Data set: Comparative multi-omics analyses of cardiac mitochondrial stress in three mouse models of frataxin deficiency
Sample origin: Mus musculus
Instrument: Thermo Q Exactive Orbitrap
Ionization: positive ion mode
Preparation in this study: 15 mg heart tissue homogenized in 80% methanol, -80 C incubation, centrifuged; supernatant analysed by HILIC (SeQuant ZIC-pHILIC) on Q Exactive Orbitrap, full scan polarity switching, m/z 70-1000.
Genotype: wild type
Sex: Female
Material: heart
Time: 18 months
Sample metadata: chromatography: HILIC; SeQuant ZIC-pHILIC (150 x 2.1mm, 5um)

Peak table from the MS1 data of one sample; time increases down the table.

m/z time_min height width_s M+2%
152.082 10.97 7.8e4 34 -
187.108 10.97 7.3e4 24 -
210.097 10.97 6.5e4 13 -
435.161 10.97 6.3e4 11 -
217.107 10.97 6.3e4 13 -
185.092 10.97 6.1e4 18 -
473.120 10.97 5.9e4 6 -
215.158 10.97 5.4e4 24 -
198.085 10.99 2.5e5 8 -
164.092 10.99 1.9e5 12 -
213.051 10.99 1.5e5 12 -
298.097 10.99 1.4e5 12 -
88.039 10.99 1.2e5 19 -
910.188 10.99 7.1e4 8 -
153.139 10.99 6.0e4 6 -
283.042 10.99 5.2e4 10 -
241.227 10.99 5.1e4 6 -
115.087 11.01 3.1e5 23 -
563.127 11.01 2.6e5 10 -
114.055 11.01 2.2e5 20 -
717.116 11.01 2.2e5 18 -
351.199 11.01 1.4e5 5 -
371.056 11.01 1.2e5 22 -
70.065 11.01 1.0e5 7 -
362.102 11.01 9.7e4 8 -
820.148 11.01 6.5e4 7 -
373.172 11.01 6.0e4 11 -
262.142 11.01 5.9e4 10 -
420.163 11.01 5.6e4 8 -
237.170 11.01 5.1e4 32 -
141.066 11.03 1.5e5 43 -
541.148 11.03 1.4e5 8 -
158.093 11.03 1.1e5 18 -
130.098 11.03 1.1e5 11 -
333.569 11.03 1.0e5 13 -
143.082 11.03 1.0e5 28 -
199.039 11.03 7.1e4 39 -
247.093 11.03 6.6e4 13 -
186.113 11.03 6.3e4 34 -
250.086 11.03 6.3e4 11 -
138.091 11.03 6.2e4 23 -
153.102 11.03 5.5e4 6 -
98.060 11.03 5.5e4 20 -
191.082 11.03 5.4e4 22 -
310.222 11.03 5.3e4 14 -
202.071 11.03 4.8e4 12 -
191.128 11.03 4.3e4 8 -
95.024 11.05 1.0e5 26 -
133.097 11.05 9.9e4 17 -
160.062 11.05 8.9e4 8 -
149.023 11.05 7.7e4 23 -
180.066 11.05 5.6e4 28 -
118.065 11.05 5.4e4 13 -
180.102 11.05 4.4e4 25 -
176.095 11.07 3.1e5 16 -
176.093 11.07 2.0e5 18 -
160.073 11.07 9.8e4 10 -
131.118 11.07 9.7e4 29 -
457.168 11.07 9.6e4 20 -
158.118 11.07 6.6e4 6 -
74.012 11.07 6.4e4 25 -
870.229 11.07 5.9e4 10 -
142.050 11.07 5.8e4 22 -
164.074 11.07 5.2e4 8 -
348.042 11.09 4.2e5 14 -
204.087 11.09 2.9e5 12 -
74.013 11.09 1.6e5 13 -
349.082 11.09 1.0e5 11 -
733.081 11.09 7.3e4 10 -
154.086 11.09 5.6e4 7 -
146.060 11.09 5.1e4 8 -
97.028 11.11 3.8e5 13 -
120.066 11.11 2.9e5 76 -
77.236 11.11 2.9e5 11 -
523.166 11.11 2.3e5 12 -
195.123 11.11 1.7e5 412 -
238.092 11.11 1.5e5 18 -
252.108 11.11 1.1e5 13 -
97.026 11.11 1.0e5 10 -
177.088 11.11 6.5e4 24 -
487.065 11.11 6.2e4 8 -
77.347 11.11 5.9e4 8 -
137.059 11.13 1.5e5 30 -
77.234 11.13 1.1e5 12 -
430.061 11.13 6.6e4 11 -
87.016 11.15 3.0e5 16 -
184.060 11.15 2.0e5 11 -
220.082 11.15 2.0e5 17 -
176.109 11.15 1.9e5 17 -
878.199 11.15 1.8e5 11 -
468.071 11.15 7.5e4 8 -
251.070 11.17 3.3e5 12 -
124.087 11.17 2.9e5 11 -
427.045 11.17 1.1e5 23 -
155.118 11.17 7.0e4 40 -
167.093 11.17 6.0e4 16 -
184.681 11.17 3.3e4 6 -
591.103 11.17 3.3e4 10 -
125.000 11.19 3.8e5 13 -
166.026 11.19 2.7e5 13 -
635.138 11.19 2.4e5 12 -
98.984 11.19 2.1e5 16 -
86.096 11.19 1.6e5 416 -
119.035 11.19 7.0e4 12 -
210.170 11.19 6.2e4 25 -
290.071 11.19 5.8e4 10 -
359.168 11.21 1.0e5 10 -
726.191 11.21 1.0e5 12 -
83.061 11.21 8.7e4 29 -
140.011 11.23 1.4e5 16 -
395.162 11.23 1.1e5 10 -
182.093 11.23 5.6e4 16 -
206.055 11.25 3.8e5 16 -
360.150 11.25 1.7e5 19 -
79.029 11.25 9.3e4 129 -
482.198 11.25 6.7e4 11 -
188.128 11.25 5.9e4 20 -
208.154 11.25 4.9e4 8 -
191.082 11.25 4.8e4 12 -
428.179 11.27 4.1e5 8 -
122.085 11.27 1.9e5 35 -
123.057 11.27 7.3e4 7 -
553.119 11.27 7.2e4 12 -
291.702 11.27 5.7e4 25 -
72.793 11.27 3.2e4 8 -
124.087 11.29 2.8e5 5 -
76.021 11.29 1.4e5 13 -
290.080 11.29 1.0e5 22 -
287.037 11.29 8.9e4 10 -
387.064 11.29 7.5e4 9 -
122.086 11.29 7.3e4 6 -
128.045 11.29 5.7e4 14 -
305.171 11.29 5.5e4 7 -
130.123 11.29 4.6e4 12 -
76.020 11.29 4.6e4 18 -
761.220 11.29 4.1e4 56 -
170.081 11.29 3.6e4 17 -
233.059 11.31 3.6e5 16 -
291.065 11.31 1.7e5 15 -
77.021 11.31 1.4e5 16 -
962.238 11.31 1.0e5 10 -
156.042 11.31 9.4e4 15 -
358.073 11.31 6.8e4 13 -
142.032 11.31 6.8e4 12 -
218.114 11.31 6.6e4 11 -
123.092 11.31 5.2e4 18 -
124.052 11.31 5.1e4 31 -
184.096 11.31 4.8e4 7 -
174.076 11.31 4.8e4 16 -
346.038 11.31 4.4e4 10 -
165.102 11.31 4.2e4 13 -
150.091 11.31 4.2e4 24 -
336.140 11.33 8.1e4 12 -
401.110 11.33 7.9e4 11 -
833.241 11.33 5.9e4 8 -
693.101 11.33 5.3e4 11 -
153.077 11.33 5.0e4 8 -
263.054 11.33 4.9e4 10 -
210.076 11.33 4.7e4 11 -
326.108 11.35 4.1e5 12 -
513.140 11.35 1.3e5 12 -
333.169 11.35 1.1e5 11 -
308.062 11.35 9.4e4 13 -
227.103 11.35 5.6e4 11 -
201.123 11.35 5.0e4 11 -
456.201 11.35 4.9e4 10 -
215.158 11.35 4.7e4 16 -
197.092 11.35 3.3e4 7 -
227.223 11.37 2.7e5 50 -
124.087 11.37 2.7e5 5 -
357.123 11.37 2.1e5 18 -
283.042 11.37 6.8e4 8 -
208.075 11.37 5.3e4 46 -
159.169 11.37 5.1e4 7 -
309.227 11.37 4.7e4 8 -
312.092 11.37 4.2e4 11 -
113.035 11.37 4.2e4 44 -
183.062 11.37 3.6e4 11 -
637.158 11.39 4.3e5 8 12
290.087 11.39 1.6e5 13 -
162.022 11.39 1.2e5 16 -
311.099 11.39 1.1e5 18 -
653.122 11.39 8.5e4 10 -
320.091 11.39 8.4e4 13 -
435.161 11.39 7.0e4 17 -
219.109 11.39 4.5e4 10 -
199.108 11.39 4.1e4 8 -
645.132 11.41 2.7e5 14 -
519.179 11.41 2.6e5 14 -
677.137 11.41 2.5e5 14 -
195.088 11.41 1.1e5 12 -
122.086 11.41 1.0e5 10 -
245.059 11.41 9.6e4 15 -
477.114 11.41 9.5e4 7 -
142.123 11.41 9.0e4 382 -
116.107 11.41 8.4e4 20 -
170.096 11.41 6.9e4 20 -
210.113 11.41 5.9e4 30 -
699.117 11.41 5.2e4 5 -
346.047 11.43 4.5e5 10 -
148.080 11.43 3.8e5 8 -
146.165 11.43 2.6e5 38 -
493.091 11.43 2.4e5 8 -
247.094 11.43 1.4e5 19 -
262.151 11.43 1.3e5 10 -
306.130 11.43 9.6e4 23 -
275.171 11.43 9.3e4 8 -
542.069 11.43 8.6e4 11 -
490.176 11.43 7.7e4 6 -
289.162 11.43 7.2e4 11 -
279.159 11.43 6.6e4 12 -
665.119 11.43 5.6e4 13 -
215.223 11.45 2.0e5 25 -
352.055 11.45 1.8e5 10 -
213.142 11.45 1.3e5 378 -
473.162 11.45 1.3e5 8 -
345.140 11.45 1.0e5 14 -
186.053 11.45 1.0e5 20 -
156.138 11.45 9.9e4 383 -
252.144 11.45 9.2e4 314 -
270.101 11.47 4.1e5 11 -
189.087 11.47 2.6e5 14 -
335.064 11.47 2.3e5 14 -
172.072 11.47 2.0e5 12 -
186.034 11.47 1.5e5 83 -
613.178 11.47 1.5e5 12 -
228.232 11.47 1.3e5 43 -
471.182 11.47 1.3e5 12 -
657.119 11.47 1.0e5 14 -
136.112 11.47 9.5e4 18 -
174.076 11.47 8.3e4 25 -
144.139 11.47 8.2e4 16 -
392.034 11.47 8.1e4 10 -
119.060 11.47 7.9e4 19 -
318.085 11.47 7.2e4 10 -
164.107 11.47 4.2e4 14 -
192.024 11.49 4.0e5 14 -
172.061 11.49 3.1e5 14 -
342.140 11.49 2.9e5 29 -
595.159 11.49 2.5e5 12 -
327.008 11.49 2.4e5 423 -
249.108 11.49 2.1e5 12 -
227.034 11.49 2.1e5 14 -
426.048 11.49 1.8e5 27 -
218.102 11.49 1.6e5 419 -
282.118 11.49 1.5e5 14 -
139.123 11.49 1.3e5 382 -
157.134 11.49 1.2e5 11 -
85.028 11.49 1.1e5 13 -
617.140 11.49 1.1e5 11 -
167.082 11.49 1.0e5 378 -
110.071 11.49 9.5e4 33 -
365.105 11.49 9.4e4 12 -
163.075 11.49 9.1e4 39 -
166.050 11.49 8.2e4 7 -
529.174 11.49 7.5e4 11 -
152.038 11.49 7.4e4 7 -
317.094 11.49 4.4e4 7 -
194.085 11.51 4.4e5 72 -
425.044 11.51 3.9e5 29 -
124.087 11.51 3.4e5 11 -
306.093 11.51 3.3e5 38 -
332.095 11.51 2.8e5 11 -
635.137 11.51 2.5e5 11 -
233.149 11.51 1.9e5 13 -
268.060 11.51 1.8e5 18 -
345.106 11.51 1.6e5 10 -
198.043 11.51 1.5e5 14 -
227.061 11.51 1.4e5 78 -
359.148 11.51 1.3e5 17 -
594.400 11.51 1.3e5 7 -
667.135 11.51 1.3e5 16 -
252.108 11.51 1.0e5 13 -
122.077 11.51 9.2e4 31 -
159.157 11.51 9.2e4 19 -
172.116 11.51 9.1e4 12 -
610.183 11.51 8.7e4 10 -
206.049 11.51 8.3e4 10 -
488.107 11.51 8.2e4 6 -
187.108 11.51 8.1e4 378 -
832.240 11.51 8.0e4 20 -
354.285 11.51 7.7e4 19 -
234.145 11.51 7.6e4 10 -
317.096 11.51 7.5e4 12 -
118.065 11.51 7.4e4 13 -
533.071 11.51 7.4e4 12 -
319.080 11.51 5.9e4 10 -
134.071 11.51 5.8e4 42 -
273.075 11.51 3.2e4 10 -
480.114 11.53 4.5e5 13 -
137.065 11.53 4.4e5 169 -
148.047 11.53 3.3e5 6 -
130.055 11.53 2.9e5 16 -
130.054 11.53 2.7e5 14 -
252.054 11.53 1.5e5 12 -
269.107 11.53 1.3e5 139 -
80.049 11.53 1.2e5 12 -
139.018 11.53 1.1e5 39 -
160.097 11.53 1.1e5 370 -
148.498 11.53 1.1e5 13 -
156.102 11.53 9.6e4 29 -
319.072 11.53 7.6e4 13 -
230.051 11.53 7.5e4 10 -
200.092 11.53 7.1e4 7 -
337.080 11.53 7.0e4 10 -
128.082 11.53 6.9e4 376 -
133.076 11.53 5.7e4 18 -
688.115 11.53 3.7e4 12 -
228.123 11.53 3.4e4 6 -
332.039 11.55 2.4e5 13 -
230.140 11.55 1.2e5 115 -
140.082 11.55 9.8e4 375 -
103.063 11.55 7.4e4 4 -
305.101 11.55 6.6e4 14 -
213.094 11.55 4.8e4 18 -
317.083 11.57 4.5e5 14 -
125.071 11.57 3.9e5 438 -
170.043 11.57 2.9e5 13 -
205.082 11.57 2.6e5 13 -
466.125 11.57 2.1e5 11 -
162.055 11.57 1.1e5 32 -
180.087 11.57 1.1e5 19 -
575.142 11.57 1.0e5 7 -
292.103 11.57 1.0e5 10 -
296.051 11.57 9.7e4 18 -
597.124 11.57 9.3e4 7 -
464.136 11.57 6.0e4 13 -
155.118 11.57 6.0e4 82 -
312.052 11.57 5.8e4 7 -
318.130 11.57 3.6e4 18 -
168.032 11.59 3.2e5 14 -
274.103 11.59 2.4e5 12 -
261.156 11.59 1.6e5 14 -
175.119 11.59 1.2e5 34 -
148.109 11.59 1.2e5 8 -
306.076 11.59 1.2e5 13 -
760.221 11.59 1.2e5 39 -
473.075 11.59 9.9e4 13 -
170.093 11.59 8.1e4 32 -
273.066 11.59 7.8e4 13 -
355.042 11.59 7.4e4 6 -
685.203 11.59 7.0e4 18 -
180.066 11.59 6.7e4 360 -
148.092 11.59 6.4e4 8 -
457.110 11.59 6.2e4 8 -
201.124 11.59 5.1e4 357 -
225.196 11.59 5.0e4 82 -
319.120 11.61 1.0e5 11 -
288.119 11.61 1.0e5 15 -
637.232 11.61 9.9e4 20 -
97.076 11.61 9.2e4 358 -
76.076 11.61 7.6e4 66 -
185.092 11.61 7.6e4 18 -
146.118 11.61 7.4e4 372 -
165.066 11.61 7.2e4 61 -
304.176 11.61 7.2e4 344 -
235.154 11.61 6.6e4 50 -
138.091 11.61 6.2e4 368 -
188.128 11.61 5.9e4 356 -
141.102 11.61 5.2e4 105 -
274.069 11.63 3.9e5 17 -
194.118 11.63 2.2e5 420 -
401.123 11.63 1.0e5 8 -
652.230 11.63 9.9e4 12 -
559.096 11.63 9.5e4 12 -
170.096 11.63 5.6e4 25 -
179.082 11.63 5.5e4 222 -
790.105 11.65 1.5e5 18 -
199.181 11.65 1.2e5 383 -
136.022 11.65 1.1e5 376 -
466.098 11.65 1.0e5 5 -
152.082 11.65 9.5e4 359 -
776.182 11.65 9.2e4 7 -
180.045 11.65 8.6e4 32 -
331.002 11.65 8.5e4 354 -
107.070 11.65 7.5e4 356 -
172.170 11.65 6.5e4 94 -
337.561 11.65 6.5e4 6 -
833.241 11.65 5.5e4 56 -
120.081 11.65 5.4e4 40 -
214.099 11.65 4.7e4 15 -
213.124 11.65 3.5e4 12 -
124.087 11.67 3.3e5 356 -
254.069 11.67 3.2e5 12 -
144.066 11.67 3.0e5 18 -
319.045 11.67 2.6e5 7 -
285.119 11.67 2.1e5 16 -
303.067 11.67 9.7e4 7 -
836.178 11.67 6.0e4 6 -
798.164 11.67 5.7e4 6 -
130.123 11.67 4.5e4 33 -
159.169 11.67 4.1e4 7 -
347.229 11.69 4.1e5 16 -
452.083 11.69 8.5e4 6 -
365.113 11.69 6.6e4 9 -
128.046 11.69 4.4e4 56 -
309.166 11.69 4.1e4 10 -
212.085 11.69 3.5e4 9 -
271.104 11.71 2.4e5 21 -
316.079 11.71 2.0e5 16 -
